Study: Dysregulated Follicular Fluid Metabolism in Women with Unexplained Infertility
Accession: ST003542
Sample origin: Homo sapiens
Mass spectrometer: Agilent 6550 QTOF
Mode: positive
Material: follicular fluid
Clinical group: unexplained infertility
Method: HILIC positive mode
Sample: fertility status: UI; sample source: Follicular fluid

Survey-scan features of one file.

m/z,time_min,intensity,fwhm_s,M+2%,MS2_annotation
760.5802,1.25,1.8e6,12,10,PC 34:1; C42H82NO8P [M+H]+
784.5803,1.25,1.3e6,12,-,
810.5966,1.25,1.1e6,12,-,
808.5807,1.25,5.9e5,12,-,
812.6108,1.25,4.2e5,12,17,PC 38:3; C46H86NO8P [M+H]+
768.5852,1.25,1.7e5,12,-,
734.5649,1.25,1.2e5,9,-,
780.5480,1.25,1.1e5,15,-,C42H80NNaO8P+
796.6133,1.25,9.8e4,12,-,
770.5980,1.25,5.6e4,12,-,
364.1631,1.25,5.3e4,15,-,
746.5987,1.25,4.8e4,9,-,
832.5774,1.25,3.8e4,15,-,
732.5477,1.25,2.9e4,15,-,
804.5456,1.25,2.7e4,15,-,
850.6608,1.25,2.6e4,15,-,
878.6926,1.25,2.5e4,18,-,
278.1737,1.31,2.3e6,15,2,C16H24NO3+
183.0907,1.31,1.1e6,18,1,C12H10N2 [M+H]+
307.1188,1.31,5.8e4,15,-,
412.1726,1.31,3.0e4,12,-,
375.1409,1.31,2.9e4,15,-,
227.1734,1.31,1.9e4,18,-,
274.1426,1.36,7.3e5,18,-,
340.2571,1.36,7.5e4,15,-,
444.1985,1.36,4.3e4,11,-,
357.1307,1.36,4.2e4,32,-,
373.1237,1.36,4.0e4,15,-,
399.1389,1.36,3.7e4,12,-,
202.1423,1.36,2.9e4,15,-,
535.1923,1.36,2.7e4,15,-,
256.1310,1.36,2.5e4,15,-,
144.1015,1.36,2.3e4,21,-,
152.0690,1.36,2.1e4,18,-,
315.1216,1.36,2.0e4,21,-,
276.1580,1.40,4.3e5,18,-,
352.2094,1.40,6.8e4,20,-,
137.0583,1.40,6.5e4,34,-,
453.3402,1.40,5.3e4,18,-,
468.1994,1.40,4.2e4,18,-,
285.1106,1.40,2.2e4,21,-,
593.1944,1.40,2.2e4,11,-,
189.1007,1.45,5.3e4,18,-,
581.2314,1.45,5.1e4,12,-,
160.0973,1.45,4.8e4,18,-,
493.2180,1.45,4.1e4,15,-,
146.0587,1.45,2.0e4,15,-,
809.6439,1.45,1.9e4,15,-,
813.6801,1.50,5.7e5,25,18,SM 42:2;O2; C47H93N2O6P [M+H]+
811.6645,1.50,4.1e5,17,-,SM 42:3;O2; C47H91N2O6P [M+H]+
785.6477,1.50,1.8e5,17,-,SM 40:2;O2; C45H89N2O6P [M+H]+
787.6609,1.50,1.0e5,19,-,
731.6005,1.50,7.5e4,22,14,
102.1268,1.50,5.8e4,31,-,
246.2044,1.50,4.6e4,20,-,C13H28NO3+
757.6158,1.50,4.1e4,17,-,
729.5848,1.50,4.1e4,19,-,
799.6624,1.50,4.0e4,21,-,SM 41:2;O2; C46H91N2O6P [M+H]+
462.2088,1.50,3.7e4,12,-,
835.6584,1.50,1.9e4,44,-,
296.1842,1.56,1.6e6,19,2,
703.5715,1.56,4.9e5,30,14,
293.2415,1.56,9.4e4,37,-,
701.5540,1.56,5.9e4,25,-,SM 34:2;O2; C39H77N2O6P [M+H]+
118.1214,1.56,3.9e4,25,-,
294.1669,1.56,2.8e4,31,-,
290.1373,1.56,2.0e4,31,-,
158.1526,1.56,2.0e4,31,-,
202.1791,1.61,6.1e5,19,1,
579.1461,1.61,1.6e5,19,6,
271.0580,1.61,4.3e4,27,-,
369.3484,1.61,3.1e4,19,-,
725.5500,1.77,2.0e4,45,-,
104.1065,1.89,7.4e6,31,-,
243.1814,1.89,2.1e4,22,-,
176.1267,2.03,1.6e5,45,-,
317.1183,2.09,4.0e4,32,-,
248.1110,2.09,2.1e4,21,-,
462.2090,2.16,2.2e4,20,-,
810.5964,2.21,3.8e5,24,-,PC 38:4; C46H84NO8P [M+H]+
806.5649,2.21,2.2e5,24,-,
808.5794,2.21,1.9e5,24,-,
812.6102,2.21,1.5e5,26,19,
834.5949,2.21,6.3e4,19,-,
794.5998,2.21,5.7e4,24,-,PC O-38:5; C46H84NO7P [M+H]+
768.5838,2.21,5.2e4,26,-,PC O-36:4; C44H82NO7P [M+H]+
836.6093,2.21,4.4e4,24,-,
766.5686,2.21,3.4e4,24,-,C44H81NO7P+
796.6127,2.21,3.3e4,26,18,
780.5468,2.21,2.8e4,45,-,C42H80NNaO8P+
158.1526,2.21,1.9e4,30,-,
782.5661,2.25,6.1e5,29,-,
784.5804,2.25,4.4e5,29,-,
770.5973,2.25,1.9e4,29,68,
786.5974,2.30,6.9e5,36,22,PC 36:2; C44H84NO8P [M+H]+
479.2389,2.30,7.3e4,26,7,
969.6501,2.30,6.6e4,16,25,
965.6191,2.30,4.9e4,19,-,
967.6327,2.30,4.0e4,19,-,
742.5685,2.30,2.5e4,32,-,PC O-34:3; C42H80NO7P [M+H]+
744.5825,2.30,2.5e4,36,-,
993.6492,2.30,2.3e4,19,-,
184.0627,2.35,3.0e6,25,3,
758.5661,2.35,1.3e6,32,-,PC 34:2; C42H80NO8P [M+H]+
760.5806,2.35,5.9e5,32,10,PC 34:1; C42H82NO8P [M+H]+
287.1616,2.35,1.6e5,18,4,
941.6205,2.35,1.3e5,18,-,
943.6326,2.35,6.7e4,18,14,
792.3319,2.35,5.4e4,29,13,
567.1992,2.35,3.3e4,18,-,
707.4221,2.35,3.1e4,22,10,
242.1156,2.35,2.1e4,18,-,
572.1551,2.43,8.4e4,25,14,
206.0441,2.43,7.3e4,39,-,
389.0995,2.43,3.7e4,28,10,
222.0178,2.43,2.6e4,39,-,
679.3916,2.47,5.6e4,19,10,
734.5639,2.47,4.2e4,30,-,
192.1214,2.47,2.2e4,32,-,
297.1207,2.58,4.9e4,26,7,
173.0905,2.58,3.0e4,29,-,
524.3684,2.62,4.9e5,77,4,LPC 18:0; C26H54NO7P [M+H]+
522.3523,2.62,2.8e5,75,-,LPC 18:1; C26H52NO7P [M+H]+
544.3357,2.62,7.8e4,80,-,
520.3370,2.69,3.3e5,73,-,LPC 18:2; C26H50NO7P [M+H]+
546.3497,2.69,3.9e4,71,-,C26H54NNaO7P+
160.0522,2.69,2.2e4,26,-,
496.3374,2.74,2.0e6,78,4,LPC 16:0; C24H50NO7P [M+H]+
150.1112,2.74,3.7e4,35,8,
114.0654,2.78,1.3e6,26,-,
315.1034,2.78,4.6e4,31,-,
310.1477,2.78,2.9e4,31,-,
518.3184,2.90,8.6e4,65,-,C24H50NNaO7P+
127.0380,2.90,7.7e4,25,-,
294.1677,2.90,5.0e4,45,-,C16H24NO4+
494.3203,2.90,2.4e4,79,-,
182.0796,2.90,2.0e4,31,-,
136.0607,2.95,2.0e5,38,-,
311.0720,2.95,2.3e4,26,-,
296.1842,3.01,4.9e5,44,-,
301.0877,3.01,5.2e4,26,-,
579.1462,3.06,1.1e5,28,6,
347.1293,3.06,7.9e4,28,4,
311.1083,3.06,6.5e4,29,-,
271.0581,3.06,3.0e4,28,-,
179.0688,3.06,2.0e4,42,-,
127.0713,3.06,1.9e4,28,-,
777.3045,3.17,8.1e4,25,10,
409.1804,3.17,5.1e4,48,-,
270.1105,3.17,4.6e4,28,-,
130.0961,3.21,3.1e4,36,-,
268.1024,3.26,1.4e5,26,-,C10H14N5O4+
138.0540,3.26,5.2e4,32,-,
236.1475,3.26,3.2e4,33,-,
207.1363,3.26,3.1e4,66,-,C13H19O2+
433.1448,3.32,2.9e5,29,3,
345.1311,3.32,6.2e4,29,-,
410.2144,3.32,5.0e4,59,10,
357.1347,3.32,3.7e4,25,12,
375.1413,3.32,3.2e4,32,-,
203.0687,3.32,3.2e4,29,-,
161.0582,3.32,2.6e4,36,-,
221.0794,3.32,2.4e4,29,-,
183.0675,3.32,2.0e4,22,-,
160.1315,3.32,1.9e4,84,-,
204.1326,3.44,1.1e5,55,-,
663.4487,3.44,4.2e4,99,-,
137.0462,3.48,3.7e5,27,-,
246.1321,3.48,2.7e5,31,-,
370.2922,3.48,2.5e4,27,-,
235.0591,3.54,4.1e4,43,-,
149.0584,3.60,1.9e4,41,-,
281.0976,3.65,6.8e4,31,-,
107.0481,3.65,4.3e4,34,-,
219.1473,3.65,3.7e4,31,-,
167.0690,3.71,4.9e4,31,-,
369.1132,3.71,3.9e4,27,-,
548.2874,3.71,2.5e4,94,-,
112.0858,3.71,2.3e4,62,-,
344.2767,3.71,2.1e4,29,-,
504.2612,3.71,2.0e4,90,-,
357.1487,3.78,8.7e4,29,-,
403.1335,3.78,3.3e4,31,-,
415.2089,3.78,2.8e4,94,11,
609.2771,3.83,1.9e5,63,7,C33H41N2O9+
275.1079,3.83,9.4e4,29,-,
460.2651,3.83,2.5e4,36,-,
316.2462,3.96,1.8e5,22,2,
813.6800,4.02,4.1e5,47,27,SM 42:2;O2; C47H93N2O6P [M+H]+
787.6622,4.02,6.3e4,45,14,
786.6493,4.02,3.3e4,51,-,
314.2301,4.02,2.7e4,22,-,
759.6303,4.02,2.5e4,50,22,
126.1014,4.02,2.2e4,108,-,
230.1845,4.02,2.1e4,37,-,
811.6641,4.08,2.2e5,34,-,SM 42:3;O2; C47H91N2O6P [M+H]+
288.2146,4.08,5.7e4,34,-,
705.5818,4.08,3.8e4,26,-,
132.1119,4.08,2.1e4,26,-,
799.6622,4.08,2.1e4,47,-,SM 41:2;O2; C46H91N2O6P [M+H]+
349.0856,4.08,2.0e4,19,-,
569.2156,4.08,1.9e4,19,-,
291.0820,4.15,1.1e5,26,7,
453.1640,4.15,4.7e4,25,10,
341.2191,4.15,3.1e4,15,-,
701.4038,4.15,2.3e4,22,17,
849.6195,4.21,1.9e5,19,-,
785.6475,4.21,7.2e4,45,-,SM 40:2;O2; C45H89N2O6P [M+H]+
851.6353,4.27,3.9e5,19,22,
823.6031,4.27,7.2e4,19,-,
825.6171,4.27,5.8e4,18,14,
837.6177,4.27,2.0e4,19,-,
769.5554,4.34,3.4e4,19,15,
797.5858,4.34,2.8e4,18,16,
731.5998,4.34,2.7e4,49,-,SM 36:1;O2; C41H83N2O6P [M+H]+
741.5264,4.40,3.1e5,19,12,
703.5705,4.40,2.3e5,19,-,
739.5091,4.40,3.2e4,19,-,
701.5536,4.40,2.5e4,41,-,
543.2160,4.40,2.5e4,30,16,
373.1240,4.52,3.4e5,38,7,
290.8449,4.52,3.3e4,36,-,
122.9231,4.52,2.1e4,36,-,
206.8839,4.52,2.0e4,36,-,
582.2916,4.58,8.4e4,17,28,
544.3356,4.58,4.6e4,17,-,
562.3237,4.64,4.5e5,20,9,
558.2927,4.64,3.3e5,16,-,
560.3076,4.64,2.9e5,16,-,
524.3679,4.64,2.7e5,20,4,LPC 18:0; C26H54NO7P [M+H]+
520.3362,4.64,2.0e5,20,-,LPC 18:2; C26H50NO7P [M+H]+
522.3517,4.64,1.8e5,16,-,LPC 18:1; C26H52NO7P [M+H]+
196.0719,4.64,5.7e4,25,7,
534.2930,4.72,1.9e6,17,10,
496.3373,4.72,1.4e6,17,4,LPC 16:0; C24H50NO7P [M+H]+
158.1160,4.72,5.4e4,29,-,
618.2525,4.72,5.3e4,20,14,
763.1577,4.72,3.5e4,17,-,
532.2759,4.72,2.5e4,17,-,
379.1747,4.78,2.6e4,53,12,
450.2111,4.78,2.0e4,53,12,
170.0560,4.92,4.4e4,22,-,
144.1012,5.00,6.0e6,21,-,C7H14NO2+
182.0567,5.00,2.5e6,22,6,
132.1007,5.00,1.4e5,21,-,
325.1501,5.00,1.3e5,17,8,
299.1347,5.15,2.0e5,21,7,C12H24KN2O4+
261.1785,5.15,2.1e4,17,-,C12H25N2O4+
283.1607,5.22,1.9e4,22,-,C12H24N2NaO4+
118.0858,5.29,7.6e6,29,-,
156.0412,5.29,4.5e6,25,6,C3H11NO4P+
273.1198,5.29,9.8e5,18,6,C10H22KN2O4+
235.1635,5.29,7.6e4,25,-,C10H23N2O4+
112.0509,5.29,3.7e4,25,-,
257.1457,5.35,2.4e5,21,-,C10H22N2NaO4+
341.2192,5.45,6.7e4,20,-,
229.1528,5.45,5.3e4,32,-,
525.1905,5.45,4.8e4,17,-,
512.3549,5.45,3.7e4,24,-,
583.3915,5.45,3.0e4,20,-,
384.2612,5.45,2.3e4,20,-,
578.3037,5.45,2.0e4,13,-,
498.3396,5.50,9.4e4,20,7,
427.3029,5.50,6.7e4,47,-,
569.3760,5.50,6.4e4,20,8,
246.1316,5.50,5.8e4,16,-,
437.1387,5.50,3.8e4,13,-,
640.4130,5.50,2.9e4,20,-,
455.2978,5.50,2.9e4,20,-,
412.2562,5.50,2.8e4,20,-,
241.1531,5.50,2.5e4,20,-,
504.2611,5.50,2.4e4,24,-,
349.0851,5.50,2.0e4,16,-,
683.4545,5.50,2.0e4,47,-,
526.3346,5.50,1.9e4,20,-,
229.0952,5.57,7.3e4,14,-,
662.2159,5.57,3.4e4,16,-,
140.0672,5.62,6.9e5,22,-,
188.1268,5.62,1.4e5,16,-,
138.0538,5.62,1.1e5,23,-,
520.3219,5.62,5.6e4,26,-,
646.2421,5.62,5.5e4,12,-,
263.0508,5.62,5.1e4,19,-,
591.3585,5.62,4.6e4,26,17,
363.2012,5.62,3.9e4,26,-,
166.0823,5.62,3.5e4,26,-,
662.3951,5.62,2.4e4,26,-,
434.2376,5.62,2.3e4,26,-,
705.4367,5.62,2.2e4,26,-,
477.2800,5.62,2.1e4,29,-,
231.1109,5.62,2.1e4,16,-,
247.0775,5.68,4.5e5,15,-,
160.0353,5.68,8.7e4,15,-,
210.1081,5.68,2.5e4,15,-,
203.0510,5.77,1.1e5,16,-,
449.2848,5.82,4.0e4,26,-,
634.3997,5.82,2.7e4,26,-,
465.1287,5.82,2.7e4,19,-,
563.3629,5.82,2.7e4,26,-,
235.0591,5.89,1.5e5,30,3,
399.1235,5.89,4.7e4,18,-,
407.1494,5.89,4.5e4,14,-,
541.3810,5.89,4.5e4,23,-,
305.1157,5.89,3.6e4,23,-,
470.3445,5.89,3.2e4,23,-,
276.2847,5.89,2.3e4,23,-,
423.1219,5.89,2.2e4,28,-,
655.4587,5.89,2.1e4,23,-,
584.4214,5.89,2.0e4,18,-,
249.0755,5.89,2.0e4,30,-,
204.1218,5.94,1.8e5,15,-,
612.4176,5.94,3.5e4,23,-,
415.0971,5.94,2.3e4,25,-,
280.1370,5.94,2.1e4,41,-,
233.0612,5.94,1.9e4,31,-,
160.0958,6.01,4.2e5,14,-,C7H14NO3+
421.1656,6.01,1.6e5,14,-,
144.1008,6.01,1.1e5,21,-,C7H14NO2+
262.1631,6.01,9.7e4,14,-,
174.1215,6.01,6.9e4,17,-,
416.2097,6.01,6.9e4,17,-,
454.2038,6.01,5.8e4,14,-,
162.1110,6.01,5.7e4,14,-,
186.1113,6.01,4.2e4,14,-,C9H16NO3+
427.2044,6.01,2.8e4,14,-,
190.1058,6.01,2.8e4,21,-,
292.1478,6.01,2.3e4,28,-,
333.1087,6.01,2.1e4,31,-,
291.1036,6.07,3.8e5,17,-,
437.1397,6.07,2.4e5,17,7,
307.0776,6.07,2.1e5,14,-,
262.0691,6.07,3.8e4,14,-,
205.0667,6.11,6.9e4,17,-,
218.1371,6.11,6.6e4,17,-,C10H20NO4+
146.0799,6.11,6.5e4,13,-,
385.0868,6.11,6.2e4,13,-,
369.1131,6.11,5.4e4,17,-,
247.1060,6.11,4.6e4,13,-,
868.4988,6.11,3.2e4,13,-,
609.2757,6.11,2.1e4,47,-,
132.0643,6.11,2.0e4,20,-,
363.0882,6.11,2.0e4,21,-,
236.1480,6.17,4.7e5,17,1,C10H22NO5+
227.0800,6.17,1.5e5,20,-,
307.1664,6.17,6.0e4,10,-,
181.0744,6.17,4.0e4,20,-,
379.1181,6.17,3.6e4,23,-,
623.2763,6.17,3.3e4,17,-,
277.0881,6.23,3.8e6,26,1,
293.0621,6.23,1.3e6,30,7,
531.1855,6.23,2.1e4,23,-,
393.1141,6.28,7.0e4,14,-,
377.1393,6.28,6.4e4,14,-,
481.1644,6.28,5.3e4,20,-,
116.0694,6.28,5.2e4,20,-,
465.1906,6.28,3.8e4,14,-,
289.0872,6.28,3.8e4,28,-,
460.2356,6.28,2.9e4,50,-,
418.2627,6.28,1.9e4,17,-,
212.0935,6.35,2.4e5,23,4,
283.1302,6.35,1.6e5,20,4,
266.1580,6.35,1.3e5,17,-,
206.1008,6.35,1.2e5,13,-,
297.1455,6.35,7.8e4,30,-,
326.1725,6.35,7.2e4,16,-,
224.1114,6.35,7.0e4,13,-,C8H18NO6+
397.2086,6.35,6.1e4,16,-,
350.1720,6.35,6.1e4,38,-,
352.1875,6.35,5.4e4,30,-,
185.1382,6.35,5.0e4,38,-,
423.2244,6.35,4.4e4,20,-,
340.1583,6.35,4.3e4,10,-,
409.2086,6.35,4.1e4,20,-,
324.1640,6.35,3.7e4,10,-,
368.1822,6.35,3.5e4,17,-,
326.1427,6.35,3.5e4,16,-,
263.1581,6.35,3.0e4,13,-,
421.2073,6.35,2.5e4,34,-,
199.1534,6.35,2.4e4,46,-,
379.1981,6.35,2.4e4,26,-,
176.0893,6.35,2.3e4,26,-,
494.2625,6.35,2.2e4,20,-,
407.1921,6.35,2.2e4,30,-,
372.1836,6.35,2.1e4,47,-,
188.0900,6.35,2.1e4,13,-,
391.1980,6.35,2.1e4,20,-,
266.1038,6.35,2.0e4,24,-,
169.1431,6.35,2.0e4,41,-,
405.2128,6.35,2.0e4,46,-,
411.2237,6.35,2.0e4,16,-,
393.2138,6.35,2.0e4,26,-,
242.1955,6.35,2.0e4,13,-,
176.0722,6.35,1.9e4,26,-,
162.0750,6.40,2.5e5,13,-,C6H12NO4+
252.1427,6.40,2.5e5,20,2,
354.1674,6.40,7.8e4,20,6,
144.0641,6.40,5.3e4,13,-,
338.1718,6.40,4.9e4,16,-,
468.2456,6.40,3.4e4,20,-,
452.2503,6.40,3.0e4,30,-,
